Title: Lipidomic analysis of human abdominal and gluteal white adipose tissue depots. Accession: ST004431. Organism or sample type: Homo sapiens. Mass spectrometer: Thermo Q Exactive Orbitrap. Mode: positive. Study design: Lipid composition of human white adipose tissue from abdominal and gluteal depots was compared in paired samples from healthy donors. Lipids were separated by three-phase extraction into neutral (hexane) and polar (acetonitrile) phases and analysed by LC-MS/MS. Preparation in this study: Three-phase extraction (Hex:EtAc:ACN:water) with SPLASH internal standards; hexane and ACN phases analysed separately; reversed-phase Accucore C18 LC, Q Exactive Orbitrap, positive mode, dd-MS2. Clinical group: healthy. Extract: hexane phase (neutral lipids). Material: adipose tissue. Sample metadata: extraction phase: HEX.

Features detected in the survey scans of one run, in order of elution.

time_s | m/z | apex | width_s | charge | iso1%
334 | 504.3895 | 1.4e5 | 242 | - | -
334 | 659.2882 | 1.1e5 | 59 | - | -
334 | 521.3834 | 9.4e4 | 32 | - | -
334 | 456.1414 | 9.0e4 | 187 | - | -
334 | 486.3798 | 8.6e4 | 325 | - | -
334 | 879.8182 | 7.5e4 | 27 | - | -
334 | 865.7694 | 7.4e4 | 16 | - | -
334 | 308.2801 | 7.3e4 | 54 | - | -
337 | 904.6946 | 4.3e5 | 59 | 1 | 58
337 | 554.4792 | 3.9e5 | 16 | 1 | 41
337 | 301.2936 | 1.2e5 | 404 | - | -
337 | 365.2781 | 8.0e4 | 21 | - | -
337 | 507.3677 | 7.9e4 | 19 | - | -
340 | 527.9056 | 1.0e6 | 64 | 2 | 33
340 | 430.3899 | 4.2e5 | 13 | - | -
340 | 436.4002 | 1.8e5 | 29 | - | -
340 | 334.8762 | 1.1e5 | 517 | - | -
340 | 478.3373 | 9.2e4 | 51 | - | -
342 | 402.3583 | 1.5e6 | 11 | - | -
342 | 259.1908 | 1.5e6 | 11 | - | -
342 | 783.5756 | 9.0e5 | 11 | - | -
342 | 860.6681 | 5.8e5 | 56 | 1 | 42
342 | 301.2378 | 4.1e5 | 11 | - | -
342 | 506.3942 | 2.8e5 | 67 | - | -
342 | 993.7499 | 1.6e5 | 59 | - | -
342 | 332.2800 | 7.5e4 | 16 | - | -
342 | 269.1752 | 7.0e4 | 32 | - | -
342 | 281.2116 | 6.6e4 | 37 | - | -
342 | 453.3988 | 6.1e4 | 16 | - | -
345 | 451.3199 | 2.2e5 | 13 | - | -
345 | 535.9033 | 9.2e4 | 48 | - | -
345 | 372.1669 | 8.3e4 | 29 | - | -
345 | 532.3851 | 6.6e4 | 32 | - | -
348 | 816.6419 | 5.8e5 | 56 | 1 | 47
348 | 414.1836 | 1.0e5 | 517 | - | -
350 | 772.6158 | 5.3e5 | 56 | - | -
350 | 829.6181 | 3.2e5 | 19 | 1 | 52
350 | 824.6624 | 2.8e5 | 21 | 1 | 40
350 | 484.3811 | 2.3e5 | 46 | - | -
350 | 392.3740 | 2.0e5 | 19 | - | -
350 | 298.3109 | 1.6e5 | 21 | - | -
350 | 375.3474 | 1.1e5 | 64 | - | -
350 | 405.3007 | 9.8e4 | 67 | - | -
350 | 462.3678 | 8.5e4 | 32 | - | -
350 | 341.2692 | 6.6e4 | 74 | - | -
353 | 307.8573 | 1.5e5 | 576 | - | -
353 | 386.4000 | 1.4e5 | 40 | - | -
353 | 490.3462 | 1.2e5 | 53 | - | -
353 | 427.2830 | 1.1e5 | 32 | - | -
353 | 852.6927 | 7.6e4 | 11 | - | -
356 | 372.3279 | 1.0e6 | 8 | - | -
356 | 478.1790 | 5.0e5 | 19 | 1 | 36
356 | 728.5892 | 4.7e5 | 53 | 1 | 45
356 | 268.1993 | 6.6e4 | 19 | - | -
358 | 331.3209 | 1.6e5 | 13 | - | -
358 | 453.3438 | 8.1e4 | 66 | - | -
358 | 686.4973 | 7.6e4 | 263 | - | -
358 | 279.1806 | 7.4e4 | 80 | - | -
358 | 518.3725 | 6.8e4 | 21 | - | -
358 | 527.3684 | 6.3e4 | 37 | - | -
361 | 338.3422 | 7.8e5 | 11 | - | -
361 | 684.5630 | 4.2e5 | 56 | 1 | 42
361 | 597.5138 | 1.3e5 | 53 | - | -
361 | 400.1824 | 8.8e4 | 290 | - | -
364 | 476.3299 | 1.5e6 | 59 | 1 | 31
364 | 459.3031 | 9.8e5 | 59 | 1 | 28
364 | 481.2851 | 5.7e5 | 51 | 1 | 28
364 | 538.1460 | 2.5e5 | 21 | - | -
364 | 497.2590 | 1.6e5 | 37 | - | -
364 | 519.3604 | 1.4e5 | 53 | - | -
364 | 261.1120 | 6.6e4 | 55 | - | -
364 | 514.8781 | 6.2e4 | 29 | - | -
366 | 504.3612 | 1.3e6 | 56 | 1 | 33
366 | 773.6192 | 2.4e5 | 59 | 1 | 31
366 | 364.3581 | 1.3e5 | 24 | - | -
366 | 354.3370 | 1.1e5 | 11 | - | -
366 | 492.8853 | 9.2e4 | 618 | - | -
366 | 336.1293 | 7.4e4 | 37 | - | -
366 | 446.3483 | 6.7e4 | 61 | - | -
366 | 322.1866 | 6.5e4 | 61 | - | -
369 | 457.2725 | 5.4e5 | 50 | 1 | 32
369 | 640.5367 | 3.9e5 | 56 | 1 | 37
369 | 528.4277 | 6.8e4 | 13 | - | -
369 | 372.0663 | 6.2e4 | 16 | - | -
369 | 536.3904 | 6.1e4 | 37 | - | -
369 | 504.3227 | 6.0e4 | 13 | - | -
369 | 451.3621 | 6.0e4 | 11 | - | -
372 | 454.4629 | 9.4e4 | 24 | - | -
374 | 464.3748 | 1.3e6 | 58 | 1 | 31
374 | 476.3542 | 3.4e5 | 11 | - | -
374 | 437.4365 | 8.5e4 | 13 | - | -
374 | 580.4181 | 8.1e4 | 19 | - | -
374 | 866.7791 | 6.2e4 | 29 | - | -
374 | 255.1961 | 6.0e4 | 18 | - | -
377 | 596.5108 | 3.7e5 | 55 | - | -
377 | 376.3152 | 3.6e5 | 19 | 2 | 64
377 | 354.3010 | 2.4e5 | 13 | 2 | 57
377 | 751.6221 | 1.8e5 | 21 | - | -
377 | 257.1371 | 6.0e4 | 16 | - | -
380 | 565.4058 | 5.1e5 | 8 | - | -
380 | 801.5540 | 3.1e5 | 16 | - | -
380 | 293.1747 | 7.9e4 | 85 | - | -
382 | 432.3009 | 6.1e5 | 11 | - | -
382 | 410.3189 | 3.1e5 | 11 | - | -
382 | 344.2438 | 6.3e4 | 26 | - | -
385 | 273.2623 | 1.5e5 | 554 | - | -
385 | 324.3267 | 1.5e5 | 37 | - | -
385 | 656.5104 | 1.5e5 | 32 | 1 | 50
385 | 661.4665 | 9.0e4 | 24 | - | -
385 | 558.4374 | 8.4e4 | 34 | - | -
385 | 552.3934 | 6.7e4 | 42 | - | -
385 | 391.8300 | 6.6e4 | 58 | - | -
388 | 525.3114 | 1.6e6 | 8 | 1 | 37
388 | 423.3268 | 3.8e5 | 11 | - | -
388 | 552.4844 | 3.6e5 | 55 | 1 | 35
388 | 551.3940 | 1.1e5 | 29 | - | -
388 | 546.4374 | 1.0e5 | 64 | - | -
388 | 373.9004 | 1.0e5 | 477 | - | -
388 | 518.3702 | 7.5e4 | 45 | - | -
388 | 726.6247 | 6.5e4 | 34 | - | -
388 | 259.9162 | 6.4e4 | 24 | - | -
388 | 458.3489 | 6.2e4 | 26 | - | -
388 | 399.3479 | 6.2e4 | 18 | - | -
388 | 269.1753 | 6.1e4 | 71 | - | -
388 | 494.8304 | 5.8e4 | 24 | - | -
388 | 371.2800 | 5.7e4 | 18 | - | -
390 | 450.3377 | 9.1e5 | 11 | 1 | 37
390 | 642.4721 | 7.8e4 | 228 | - | -
390 | 443.8332 | 6.1e4 | 40 | - | -
390 | 376.2706 | 5.9e4 | 47 | - | -
390 | 824.7691 | 5.5e4 | 19 | - | -
393 | 411.1199 | 7.3e4 | 98 | - | -
395 | 508.4584 | 3.6e5 | 50 | 1 | 33
395 | 407.3142 | 8.9e4 | 42 | - | -
395 | 322.2723 | 7.1e4 | 61 | - | -
398 | 447.3842 | 3.4e5 | 11 | - | -
398 | 365.2782 | 9.0e4 | 53 | - | -
398 | 281.2117 | 8.2e4 | 45 | - | -
398 | 716.5311 | 7.9e4 | 21 | - | -
398 | 511.3243 | 7.9e4 | 24 | - | -
401 | 312.3266 | 1.6e6 | 18 | 1 | 22
401 | 460.3645 | 1.6e5 | 141 | - | -
401 | 315.2537 | 7.7e4 | 127 | - | -
401 | 272.2225 | 6.0e4 | 32 | - | -
403 | 266.1732 | 2.5e5 | 61 | - | -
403 | 659.2884 | 1.2e5 | 61 | - | -
403 | 259.1331 | 9.7e4 | 301 | - | -
403 | 372.1670 | 8.2e4 | 50 | - | -
403 | 907.7788 | 8.1e4 | 143 | - | -
403 | 371.3271 | 7.3e4 | 77 | - | -
403 | 989.7651 | 7.1e4 | 13 | - | -
403 | 499.0799 | 6.9e4 | 53 | - | -
403 | 282.2798 | 5.9e4 | 29 | - | -
403 | 478.8448 | 5.6e4 | 16 | - | -
406 | 881.7606 | 7.6e4 | 58 | - | -
406 | 460.2930 | 7.4e4 | 69 | - | -
409 | 478.3902 | 1.0e6 | 58 | 1 | 30
409 | 338.3423 | 7.2e5 | 13 | 1 | 22
409 | 471.2883 | 3.7e5 | 32 | 1 | 31
409 | 971.7531 | 1.9e5 | 40 | 1 | 48
409 | 400.4158 | 1.1e5 | 26 | - | -
409 | 561.3391 | 9.1e4 | 26 | - | -
409 | 253.1804 | 8.2e4 | 282 | - | -
409 | 308.2801 | 7.5e4 | 277 | - | -
409 | 252.1580 | 5.3e4 | 16 | - | -
411 | 446.3166 | 4.1e5 | 11 | - | -
411 | 502.4114 | 3.9e5 | 42 | 1 | 34
411 | 326.3424 | 2.9e5 | 61 | 1 | 26
411 | 426.3950 | 9.0e4 | 26 | - | -
411 | 683.3680 | 8.9e4 | 55 | - | -
411 | 375.8448 | 7.8e4 | 274 | - | -
411 | 726.6246 | 7.5e4 | 40 | - | -
411 | 342.8692 | 5.9e4 | 13 | - | -
414 | 509.3253 | 1.0e6 | 37 | 1 | 31
414 | 327.2535 | 8.7e5 | 42 | 1 | 19
414 | 290.8671 | 1.3e5 | 365 | - | -
414 | 294.2410 | 1.2e5 | 144 | - | -
414 | 508.3682 | 8.1e4 | 16 | - | -
414 | 301.9008 | 7.6e4 | 37 | - | -
417 | 464.4320 | 3.4e5 | 53 | 1 | 30
417 | 483.8435 | 8.4e4 | 24 | - | -
417 | 454.8662 | 7.5e4 | 135 | - | -
417 | 507.1390 | 6.8e4 | 53 | - | -
417 | 532.3854 | 6.8e4 | 101 | - | -
417 | 336.1294 | 6.6e4 | 29 | - | -
417 | 904.7619 | 6.1e4 | 34 | - | -
419 | 612.1649 | 4.3e5 | 19 | 1 | 49
419 | 445.3325 | 1.9e5 | 27 | - | -
419 | 467.3144 | 1.4e5 | 24 | - | -
419 | 288.2539 | 8.8e4 | 285 | - | -
419 | 368.2205 | 8.1e4 | 61 | - | -
422 | 552.1980 | 1.5e6 | 29 | 1 | 49
422 | 371.1018 | 1.9e5 | 29 | - | -
422 | 355.0704 | 1.4e5 | 11 | - | -
422 | 257.1000 | 1.1e5 | 285 | - | -
422 | 964.7828 | 1.1e5 | 21 | - | -
422 | 668.5474 | 6.8e4 | 48 | - | -
425 | 710.4919 | 3.4e5 | 13 | - | -
425 | 687.4157 | 3.4e5 | 8 | - | -
425 | 664.6041 | 2.3e5 | 11 | - | -
425 | 969.7387 | 1.3e5 | 16 | 1 | 60
427 | 568.4587 | 3.0e5 | 13 | - | -
427 | 403.3787 | 1.1e5 | 45 | - | -
427 | 767.6600 | 7.2e4 | 42 | - | -
427 | 740.6397 | 6.5e4 | 77 | - | -
427 | 531.4462 | 6.2e4 | 29 | - | -
430 | 420.4057 | 3.9e5 | 45 | 1 | 27
430 | 427.3583 | 1.1e5 | 53 | - | -
430 | 354.8951 | 6.5e4 | 58 | - | -
430 | 478.8447 | 6.3e4 | 16 | - | -
430 | 362.2909 | 6.1e4 | 21 | - | -
435 | 510.3567 | 3.9e5 | 24 | 1 | 35
435 | 300.8959 | 2.1e5 | 757 | - | -
435 | 469.3579 | 1.1e5 | 16 | - | -
435 | 910.7156 | 1.1e5 | 29 | 1 | 73
435 | 285.2065 | 1.1e5 | 576 | - | -
435 | 966.7978 | 1.0e5 | 37 | - | -
435 | 528.4266 | 7.3e4 | 58 | - | -
438 | 536.4329 | 1.4e5 | 24 | - | -
438 | 931.6435 | 1.0e5 | 13 | - | -
438 | 888.7656 | 6.6e4 | 74 | - | -
438 | 443.8334 | 6.3e4 | 53 | - | -
438 | 644.4937 | 5.7e4 | 26 | - | -
438 | 259.9160 | 5.5e4 | 21 | - | -
440 | 915.6698 | 1.2e6 | 19 | 1 | 62
440 | 537.3145 | 7.2e5 | 11 | - | -
440 | 582.3722 | 4.4e5 | 11 | - | -
440 | 666.4297 | 2.6e5 | 11 | - | -
440 | 859.6073 | 2.4e5 | 24 | - | -
440 | 469.3027 | 1.4e5 | 34 | - | -
440 | 497.4249 | 5.8e4 | 19 | - | -
443 | 366.3737 | 3.8e5 | 11 | - | -
443 | 376.3792 | 1.8e5 | 40 | - | -
443 | 289.1803 | 1.5e5 | 37 | - | -
443 | 359.3527 | 1.4e5 | 45 | - | -
443 | 317.8861 | 1.1e5 | 565 | - | -
443 | 623.4539 | 9.7e4 | 165 | - | -
443 | 496.5103 | 9.1e4 | 21 | - | -
443 | 268.1995 | 8.4e4 | 253 | - | -
443 | 879.8192 | 7.4e4 | 88 | - | -
443 | 289.2743 | 7.3e4 | 274 | - | -
443 | 792.6728 | 6.5e4 | 122 | - | -
446 | 414.4315 | 3.1e5 | 24 | 1 | 33
446 | 446.3489 | 6.1e4 | 29 | - | -
448 | 448.3918 | 9.1e5 | 11 | 1 | 34
448 | 915.7068 | 6.6e5 | 8 | 1 | 68
448 | 712.6089 | 5.1e4 | 37 | - | -
451 | 431.3529 | 5.0e5 | 11 | - | -
451 | 427.3792 | 3.2e5 | 19 | - | -
451 | 444.4060 | 2.0e5 | 19 | - | -
451 | 472.4376 | 1.5e5 | 29 | - | -
451 | 486.3430 | 7.7e4 | 13 | - | -
451 | 561.3197 | 7.6e4 | 16 | - | -
451 | 550.4197 | 7.3e4 | 45 | - | -
451 | 270.2149 | 6.6e4 | 197 | - | -
451 | 736.6108 | 6.4e4 | 69 | - | -
451 | 520.3338 | 6.3e4 | 136 | - | -
454 | 470.4210 | 1.5e5 | 42 | - | -
454 | 556.3653 | 1.4e5 | 21 | - | -
454 | 696.4759 | 1.3e5 | 11 | - | -
454 | 505.3530 | 9.9e4 | 202 | - | -
454 | 453.8624 | 8.3e4 | 261 | - | -
454 | 281.2118 | 7.2e4 | 109 | - | -
454 | 376.2707 | 6.4e4 | 21 | - | -
456 | 307.1909 | 4.6e5 | 13 | - | -
456 | 425.3638 | 3.8e5 | 40 | 1 | 28
456 | 649.4032 | 3.6e5 | 11 | - | -
456 | 447.3806 | 2.1e5 | 40 | - | -
456 | 447.3156 | 1.7e5 | 40 | - | -
456 | 340.3581 | 1.7e5 | 111 | - | -
456 | 447.3221 | 1.4e5 | 37 | - | -
456 | 492.4432 | 1.1e5 | 29 | - | -
456 | 476.3090 | 8.0e4 | 287 | - | -
456 | 391.8299 | 6.8e4 | 50 | - | -
456 | 255.1959 | 6.0e4 | 32 | - | -
456 | 572.4350 | 5.9e4 | 27 | - | -
456 | 611.5465 | 5.8e4 | 29 | - | -
459 | 915.6695 | 7.5e5 | 11 | 1 | 67
459 | 520.4370 | 1.5e5 | 45 | - | -
459 | 372.1367 | 1.2e5 | 440 | - | -
459 | 560.8733 | 6.4e4 | 35 | - | -
459 | 299.2222 | 6.0e4 | 48 | - | -
462 | 506.4218 | 1.3e6 | 32 | 1 | 37
462 | 535.4008 | 2.8e5 | 13 | - | -
462 | 660.4875 | 6.7e4 | 53 | - | -
462 | 463.3203 | 6.1e4 | 16 | - | -
462 | 528.4266 | 5.8e4 | 19 | - | -
464 | 739.6288 | 7.1e4 | 93 | - | -
464 | 824.7688 | 6.5e4 | 74 | - | -
464 | 645.4681 | 6.2e4 | 29 | - | -
464 | 409.2725 | 5.8e4 | 114 | - | -
467 | 499.3197 | 6.8e5 | 32 | 1 | 34
467 | 750.6257 | 8.3e4 | 287 | - | -
467 | 753.6445 | 8.2e4 | 239 | - | -
467 | 878.7460 | 6.0e4 | 27 | - | -
467 | 754.6210 | 5.2e4 | 19 | - | -
470 | 540.4274 | 4.6e5 | 27 | 1 | 39
470 | 510.3912 | 6.1e4 | 32 | - | -
470 | 666.4533 | 5.8e4 | 13 | - | -
470 | 862.7868 | 5.1e4 | 21 | - | -
472 | 433.3663 | 3.1e5 | 13 | - | -
472 | 411.3844 | 1.7e5 | 8 | - | -
472 | 352.3580 | 1.2e5 | 35 | - | -
472 | 322.1867 | 6.7e4 | 162 | - | -
475 | 794.7229 | 6.4e4 | 120 | - | -
475 | 496.5100 | 5.7e4 | 13 | - | -
475 | 392.8354 | 4.9e4 | 13 | - | -
478 | 911.6606 | 8.7e4 | 13 | - | -
478 | 257.1368 | 7.0e4 | 104 | - | -
478 | 372.0667 | 6.9e4 | 189 | - | -
478 | 598.5068 | 6.6e4 | 144 | - | -
478 | 545.3825 | 6.4e4 | 19 | - | -
480 | 301.9009 | 7.0e4 | 189 | - | -
483 | 355.2849 | 8.4e5 | 29 | 1 | 20
483 | 694.4608 | 5.1e5 | 11 | - | -
483 | 530.4426 | 3.2e5 | 24 | 1 | 38
483 | 355.0706 | 1.3e5 | 13 | - | -
483 | 328.2572 | 1.0e5 | 27 | - | -
483 | 558.4742 | 8.5e4 | 21 | - | -
483 | 261.0930 | 6.6e4 | 21 | - | -
483 | 402.3587 | 5.8e4 | 19 | - | -
486 | 686.1834 | 3.9e5 | 13 | 1 | 60
486 | 419.3526 | 2.1e5 | 8 | - | -
486 | 546.4895 | 1.7e5 | 32 | 1 | 33
486 | 337.2356 | 7.2e4 | 101 | - | -
486 | 432.3328 | 6.9e4 | 32 | - | -
486 | 344.2438 | 6.3e4 | 37 | - | -
486 | 532.8831 | 6.0e4 | 56 | - | -
486 | 504.3212 | 5.8e4 | 16 | - | -
488 | 467.3177 | 2.7e5 | 13 | - | -
488 | 475.3796 | 2.1e5 | 43 | 1 | 33
488 | 579.9295 | 5.2e4 | 24 | - | -
491 | 497.3616 | 2.7e5 | 35 | 1 | 32
491 | 371.1020 | 1.2e5 | 24 | - | -
491 | 445.3363 | 8.6e4 | 13 | - | -
491 | 374.0638 | 6.8e4 | 104 | - | -
491 | 481.2852 | 6.5e4 | 109 | - | -
491 | 513.3365 | 6.2e4 | 21 | - | -
491 | 651.3365 | 5.3e4 | 77 | - | -
493 | 470.3511 | 6.7e4 | 35 | - | -
496 | 447.3839 | 2.2e5 | 11 | - | -
499 | 483.8434 | 7.1e4 | 53 | - | -
499 | 302.2331 | 5.8e4 | 37 | - | -
499 | 863.7542 | 5.5e4 | 21 | - | -
501 | 576.4670 | 3.8e5 | 21 | 1 | 35
501 | 427.3581 | 2.7e5 | 13 | - | -
501 | 569.3650 | 2.5e5 | 21 | 1 | 35
501 | 362.2908 | 5.6e4 | 40 | - | -
504 | 450.3475 | 5.5e5 | 13 | 1 | 29
504 | 428.3656 | 3.9e5 | 13 | - | -
504 | 569.3864 | 3.4e5 | 19 | 1 | 32
504 | 564.4306 | 3.1e5 | 16 | 1 | 33
504 | 585.3601 | 8.6e4 | 13 | - | -
504 | 592.4618 | 7.8e4 | 13 | - | -
507 | 955.7591 | 1.7e6 | 11 | 1 | 66
507 | 933.7770 | 9.2e5 | 11 | 1 | 64
507 | 978.8354 | 2.4e5 | 11 | 1 | 73
507 | 1192.8057 | 1.8e5 | 16 | - | -
507 | 485.3622 | 7.6e4 | 21 | - | -
507 | 528.4269 | 6.0e4 | 61 | - | -
509 | 458.3490 | 5.1e4 | 21 | - | -
512 | 395.3319 | 4.1e5 | 13 | - | -
512 | 948.7882 | 1.1e5 | 11 | - | -
515 | 446.3491 | 6.1e4 | 59 | - | -
515 | 660.4876 | 6.0e4 | 43 | - | -
517 | 494.5672 | 1.7e5 | 24 | 1 | 31
517 | 636.5574 | 6.3e4 | 37 | - | -
517 | 696.5795 | 5.9e4 | 21 | - | -
517 | 429.1232 | 5.6e4 | 27 | - | -
517 | 342.8695 | 5.5e4 | 24 | - | -
520 | 698.5001 | 8.7e4 | 11 | - | -
520 | 328.3581 | 7.4e4 | 205 | - | -
520 | 386.8789 | 5.6e4 | 24 | - | -
523 | 270.2797 | 9.4e4 | 216 | - | -
523 | 317.1156 | 7.7e4 | 155 | - | -
523 | 255.1960 | 6.5e4 | 61 | - | -
523 | 615.4887 | 6.1e4 | 53 | - | -
523 | 740.6404 | 5.8e4 | 19 | - | -
523 | 258.2071 | 4.9e4 | 48 | - | -
525 | 409.3112 | 2.4e5 | 11 | - | -
525 | 332.2803 | 5.0e4 | 24 | - | -
528 | 422.3428 | 3.0e5 | 11 | - | -
528 | 511.3779 | 8.5e4 | 27 | - | -
528 | 638.4733 | 6.3e4 | 51 | - | -
528 | 601.4408 | 6.1e4 | 43 | - | -
528 | 261.0930 | 5.7e4 | 37 | - | -
531 | 510.3917 | 6.1e4 | 29 | - | -
531 | 269.1754 | 5.5e4 | 27 | - | -
531 | 452.2348 | 5.3e4 | 59 | - | -
531 | 881.7611 | 4.7e4 | 19 | - | -
531 | 659.5156 | 4.7e4 | 19 | - | -
533 | 416.3645 | 5.8e5 | 11 | 1 | 32
533 | 433.3678 | 8.1e4 | 16 | - | -
533 | 483.8436 | 6.5e4 | 32 | - | -
536 | 438.3481 | 7.5e5 | 13 | 1 | 30
536 | 469.3667 | 4.7e5 | 13 | 1 | 32
536 | 522.8543 | 4.8e4 | 19 | - | -
539 | 499.0803 | 5.3e4 | 43 | - | -
541 | 383.3317 | 1.1e5 | 40 | - | -
541 | 283.2272 | 7.6e4 | 578 | - | -
